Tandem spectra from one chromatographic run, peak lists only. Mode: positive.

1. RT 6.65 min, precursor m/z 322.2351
#mass/charge, Rel. Int.
155.050, 10
183.122, 11
190.164, 9
224.893, 9
257.130, 9
279.189, 9
291.141, 8
319.669, 9
320.224, 9
322.236, 100

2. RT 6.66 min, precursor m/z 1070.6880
#mass/charge, Rel. Int.
399.306, 20
400.303, 4
595.304, 3
597.754, 2
672.391, 2
694.365, 100
694.460, 3
694.494, 3
695.370, 29
696.373, 5

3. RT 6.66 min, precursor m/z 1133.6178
#mass/charge, Rel. Int.
694.366, 100
695.369, 51
696.372, 14
697.379, 3
698.365, 3
762.369, 2

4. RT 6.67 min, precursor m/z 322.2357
#mass/charge, Rel. Int.
105.073, 7
155.104, 6
229.115, 6
279.190, 12
284.745, 6
294.698, 5
309.909, 7
319.171, 6
320.264, 6
322.235, 100

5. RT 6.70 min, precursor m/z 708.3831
#mass/charge, Rel. Int.
482.216, 19
483.217, 6
494.264, 2
496.236, 3
498.190, 2
577.288, 4
595.293, 7
596.297, 2
636.354, 3
708.382, 100

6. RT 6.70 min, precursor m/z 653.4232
#mass/charge, Rel. Int.
228.100, 13
521.089, 7
531.081, 7
545.099, 6
591.113, 13
592.107, 12
633.158, 14
634.154, 6
651.157, 22
653.422, 100

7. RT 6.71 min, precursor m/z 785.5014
#mass/charge, Rel. Int.
172.115, 8
234.110, 7
245.123, 7
355.678, 8
372.194, 9
448.012, 8
608.513, 8
670.659, 7
722.448, 8
785.499, 100

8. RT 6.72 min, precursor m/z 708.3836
#mass/charge, Rel. Int.
268.097, 3
482.214, 16
483.219, 5
494.262, 2
496.231, 4
577.284, 3
578.290, 2
595.301, 8
596.303, 3
708.383, 100

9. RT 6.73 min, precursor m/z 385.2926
#mass/charge, Rel. Int.
175.086, 11
181.027, 7
305.047, 8
330.727, 10
342.234, 7
355.669, 10
362.673, 40
363.181, 13
370.257, 7
385.291, 100

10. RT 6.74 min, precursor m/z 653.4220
#mass/charge, Rel. Int.
228.105, 19
559.301, 11
573.096, 24
575.076, 12
591.107, 23
591.159, 17
592.098, 30
633.158, 28
651.169, 64
653.421, 100

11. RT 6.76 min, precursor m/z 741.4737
#mass/charge, Rel. Int.
193.131, 7
286.103, 7
356.175, 6
381.181, 8
498.258, 18
546.397, 7
635.770, 7
672.397, 8
737.523, 9
741.472, 100

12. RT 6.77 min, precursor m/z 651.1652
#mass/charge, Rel. Int.
355.282, 25
545.095, 26
546.101, 29
549.094, 23
550.096, 19
591.104, 53
592.104, 22
633.148, 23
634.163, 17
651.162, 100

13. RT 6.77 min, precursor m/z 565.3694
#mass/charge, Rel. Int.
109.970, 10
129.077, 11
182.032, 11
271.151, 8
287.164, 8
415.714, 8
479.234, 12
494.259, 9
523.278, 9
565.367, 100

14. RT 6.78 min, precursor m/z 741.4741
#mass/charge, Rel. Int.
181.100, 12
286.102, 17
356.661, 11
381.180, 12
382.273, 20
383.260, 12
399.189, 25
498.257, 46
499.260, 14
741.472, 100

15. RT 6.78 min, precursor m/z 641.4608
#mass/charge, Rel. Int.
329.720, 8
355.287, 7
356.027, 7
478.251, 8
479.404, 14
498.319, 8
607.378, 7
638.855, 7
639.402, 17
641.458, 100

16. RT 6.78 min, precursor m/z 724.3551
#mass/charge, Rel. Int.
174.097, 11
351.191, 11
353.152, 13
383.289, 13
466.301, 12
657.629, 11
680.383, 12
716.068, 12
721.484, 11
724.352, 100

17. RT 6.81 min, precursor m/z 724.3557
#mass/charge, Rel. Int.
158.966, 12
252.108, 11
263.116, 12
328.263, 16
383.268, 16
543.832, 13
615.104, 11
662.369, 12
721.494, 15
724.360, 100

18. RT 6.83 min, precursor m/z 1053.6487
#mass/charge, Rel. Int.
694.366, 100
695.370, 48
696.371, 12
697.366, 2

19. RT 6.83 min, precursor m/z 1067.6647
#mass/charge, Rel. Int.
694.367, 5
695.369, 3
708.380, 100
709.385, 41
710.389, 11
711.389, 3

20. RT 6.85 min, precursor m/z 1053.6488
#mass/charge, Rel. Int.
297.050, 2
382.268, 4
475.475, 3
681.391, 2
694.367, 100
695.370, 60
696.251, 2
696.376, 15
697.375, 6
1050.456, 3

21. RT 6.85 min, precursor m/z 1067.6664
#mass/charge, Rel. Int.
150.091, 3
680.347, 4
694.362, 8
708.379, 100
708.493, 4
708.841, 3
709.387, 56
710.382, 20
711.388, 3
837.729, 3

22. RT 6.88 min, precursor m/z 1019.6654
#mass/charge, Rel. Int.
694.367, 100
695.369, 43
696.370, 10
697.374, 2

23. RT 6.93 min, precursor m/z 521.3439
#mass/charge, Rel. Int.
171.061, 9
174.089, 8
329.161, 9
355.655, 9
357.181, 8
360.897, 9
413.380, 8
468.354, 9
507.483, 9
521.346, 100

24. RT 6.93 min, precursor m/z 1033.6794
#mass/charge, Rel. Int.
579.138, 5
595.310, 7
680.346, 5
693.199, 6
694.355, 6
694.377, 6
708.381, 100
709.381, 65
710.389, 17
715.414, 6

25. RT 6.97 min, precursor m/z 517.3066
#mass/charge, Rel. Int.
174.088, 7
220.068, 5
356.669, 6
366.225, 6
421.226, 5
486.777, 4
489.495, 4
511.845, 5
515.340, 4
517.305, 100

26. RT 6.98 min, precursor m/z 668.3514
#mass/charge, Rel. Int.
197.117, 44
228.102, 56
345.171, 17
348.289, 100
382.274, 19
445.289, 34
497.311, 15
555.298, 20
573.313, 14
668.344, 50

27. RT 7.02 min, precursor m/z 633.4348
#mass/charge, Rel. Int.
150.963, 38
241.149, 40
313.272, 41
348.287, 100
430.914, 39
451.338, 46
536.792, 37
591.169, 40
631.303, 59
631.412, 40

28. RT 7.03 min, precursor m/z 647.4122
#mass/charge, Rel. Int.
285.250, 19
348.287, 100
349.286, 22
383.280, 15
591.106, 23
592.091, 16
605.164, 12
633.162, 14
644.470, 14
647.413, 46

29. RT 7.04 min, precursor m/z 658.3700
#mass/charge, Rel. Int.
228.103, 23
229.108, 6
349.171, 6
431.274, 20
432.280, 6
541.287, 9
559.297, 18
560.308, 7
655.391, 6
658.373, 100

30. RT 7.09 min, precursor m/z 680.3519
#mass/charge, Rel. Int.
355.283, 9
381.183, 4
382.267, 5
468.199, 50
469.200, 15
563.275, 6
581.281, 6
582.289, 6
678.486, 6
680.351, 100

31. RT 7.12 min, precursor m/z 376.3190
#mass/charge, Rel. Int.
195.119, 27
257.063, 13
261.292, 11
277.135, 12
306.049, 11
313.165, 11
334.116, 12
335.737, 11
355.668, 23
376.318, 100

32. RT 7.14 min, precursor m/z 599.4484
#mass/charge, Rel. Int.
185.047, 10
197.131, 10
237.174, 10
311.257, 52
312.264, 12
362.675, 10
469.828, 10
489.217, 10
564.163, 10
599.445, 100

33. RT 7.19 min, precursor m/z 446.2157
#mass/charge, Rel. Int.
240.863, 6
309.254, 7
378.932, 7
385.676, 6
430.353, 6
443.335, 31
444.014, 6
444.241, 6
444.334, 23
446.215, 100

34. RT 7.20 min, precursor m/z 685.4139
#mass/charge, Rel. Int.
197.121, 15
228.103, 18
454.327, 15
457.338, 17
497.310, 25
681.369, 13
682.368, 17
683.355, 16
683.440, 13
685.412, 100

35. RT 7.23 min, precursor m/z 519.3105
#mass/charge, Rel. Int.
181.033, 12
219.104, 12
388.253, 22
415.261, 21
416.268, 13
417.274, 15
473.305, 100
473.811, 21
474.306, 47
519.311, 76

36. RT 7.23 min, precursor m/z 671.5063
#mass/charge, Rel. Int.
228.099, 14
348.289, 21
445.292, 18
454.334, 100
454.833, 56
455.323, 13
457.331, 14
474.311, 14
539.467, 16
671.502, 30

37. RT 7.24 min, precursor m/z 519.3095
#mass/charge, Rel. Int.
173.063, 17
289.212, 13
388.262, 15
415.261, 17
473.304, 100
473.416, 16
474.315, 31
517.308, 20
517.367, 14
519.308, 65

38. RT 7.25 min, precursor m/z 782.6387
#mass/charge, Rel. Int.
195.893, 3
348.287, 37
349.292, 6
361.164, 3
457.200, 3
457.340, 100
458.269, 4
458.342, 39
459.345, 5
779.393, 4

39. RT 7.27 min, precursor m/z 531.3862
#mass/charge, Rel. Int.
105.073, 8
119.098, 9
122.098, 8
268.008, 9
293.012, 9
465.180, 8
477.234, 8
524.809, 8
529.383, 10
531.387, 100

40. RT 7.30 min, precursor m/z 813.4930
#mass/charge, Rel. Int.
379.238, 9
382.271, 59
383.273, 10
457.338, 100
457.421, 13
458.347, 25
459.348, 13
740.422, 10
811.487, 12
813.497, 65

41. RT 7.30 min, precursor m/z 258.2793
#mass/charge, Rel. Int.
159.086, 6
199.136, 10
208.136, 15
217.140, 15
218.136, 17
237.156, 100
240.755, 5
246.161, 42
247.160, 8
258.280, 32

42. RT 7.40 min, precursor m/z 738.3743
#mass/charge, Rel. Int.
285.175, 10
285.309, 10
306.133, 10
393.343, 11
398.893, 11
457.346, 21
473.318, 11
690.038, 10
692.796, 12
738.371, 100

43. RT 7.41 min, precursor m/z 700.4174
#mass/charge, Rel. Int.
225.150, 20
228.102, 54
457.334, 10
473.322, 31
474.328, 12
530.279, 13
583.333, 23
584.338, 11
601.351, 17
700.412, 100

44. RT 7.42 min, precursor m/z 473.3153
#mass/charge, Rel. Int.
184.117, 9
304.689, 9
329.223, 9
433.666, 9
434.782, 9
449.243, 10
471.330, 64
471.360, 100
471.443, 11
473.320, 19

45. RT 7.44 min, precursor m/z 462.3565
#mass/charge, Rel. Int.
286.181, 8
307.205, 8
336.186, 8
347.130, 8
412.196, 9
459.284, 8
459.352, 12
460.286, 14
460.352, 15
462.357, 100

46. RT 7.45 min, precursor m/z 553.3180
#mass/charge, Rel. Int.
132.038, 12
143.077, 15
209.159, 12
276.195, 17
362.178, 12
421.235, 18
435.259, 21
523.319, 16
535.303, 27
553.317, 100

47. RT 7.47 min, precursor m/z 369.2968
#mass/charge, Rel. Int.
233.154, 7
286.167, 8
291.777, 8
293.209, 11
310.684, 7
321.173, 10
324.176, 7
330.279, 9
338.218, 7
369.298, 100

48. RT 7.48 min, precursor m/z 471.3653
#mass/charge, Rel. Int.
285.104, 7
316.000, 6
324.660, 8
336.172, 6
369.220, 7
371.192, 7
414.754, 6
468.285, 8
469.348, 8
471.365, 100

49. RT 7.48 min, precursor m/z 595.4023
#mass/charge, Rel. Int.
317.178, 100
317.339, 10
318.177, 35
335.188, 58
336.192, 28
400.696, 10
457.260, 10
533.306, 11
558.834, 10
592.404, 11

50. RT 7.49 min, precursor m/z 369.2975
#mass/charge, Rel. Int.
210.095, 7
236.212, 6
249.112, 6
267.174, 7
303.929, 6
322.177, 7
331.176, 6
347.256, 7
351.191, 8
369.298, 100

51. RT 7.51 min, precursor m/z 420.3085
#mass/charge, Rel. Int.
197.146, 9
199.127, 7
248.199, 7
293.128, 8
312.254, 7
323.194, 10
331.223, 10
365.169, 9
381.283, 7
420.307, 100

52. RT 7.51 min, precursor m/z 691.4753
#mass/charge, Rel. Int.
363.175, 7
374.299, 8
468.206, 7
482.216, 36
483.208, 10
539.224, 7
578.296, 7
595.300, 21
596.297, 10
691.473, 100

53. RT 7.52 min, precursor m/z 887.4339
#mass/charge, Rel. Int.
457.339, 100
458.342, 23
473.316, 8
511.224, 9
571.246, 14
750.363, 8
768.393, 10
827.411, 10
828.404, 8
887.432, 59

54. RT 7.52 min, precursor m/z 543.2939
#mass/charge, Rel. Int.
142.938, 8
273.186, 5
279.194, 5
317.177, 17
333.167, 5
423.342, 23
480.474, 7
519.400, 9
541.229, 7
543.295, 100

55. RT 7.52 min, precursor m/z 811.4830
#mass/charge, Rel. Int.
374.305, 36
385.172, 21
457.340, 85
458.344, 20
469.271, 20
542.289, 19
653.389, 73
654.395, 26
809.458, 22
811.481, 100

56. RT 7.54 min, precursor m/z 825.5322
#mass/charge, Rel. Int.
290.039, 5
313.269, 6
374.301, 7
457.338, 13
497.310, 23
498.314, 6
569.294, 7
570.275, 5
823.521, 19
825.530, 100

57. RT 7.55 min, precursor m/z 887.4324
#mass/charge, Rel. Int.
457.340, 100
458.345, 15
511.230, 7
534.571, 7
546.300, 7
572.257, 8
629.348, 7
707.357, 9
749.369, 9
887.436, 21

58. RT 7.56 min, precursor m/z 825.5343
#mass/charge, Rel. Int.
243.083, 6
313.282, 11
351.213, 6
394.315, 6
457.341, 14
497.308, 18
498.311, 11
569.282, 12
823.524, 21
825.533, 100

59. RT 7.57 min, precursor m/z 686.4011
#mass/charge, Rel. Int.
185.164, 5
231.172, 10
232.171, 3
242.118, 69
243.118, 20
244.127, 4
332.202, 4
445.292, 100
446.293, 28
447.304, 6

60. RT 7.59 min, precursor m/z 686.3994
#mass/charge, Rel. Int.
197.117, 8
231.168, 13
242.118, 71
243.121, 11
313.279, 10
332.205, 10
333.206, 7
445.291, 100
446.298, 32
672.366, 7

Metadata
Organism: Cyanobacteria
Acquired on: maXis
Preparation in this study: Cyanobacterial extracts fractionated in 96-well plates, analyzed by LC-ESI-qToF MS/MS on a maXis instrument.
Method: LC-ESI-qToF MS/MS, maXis
Dataset: Cyanobacteria
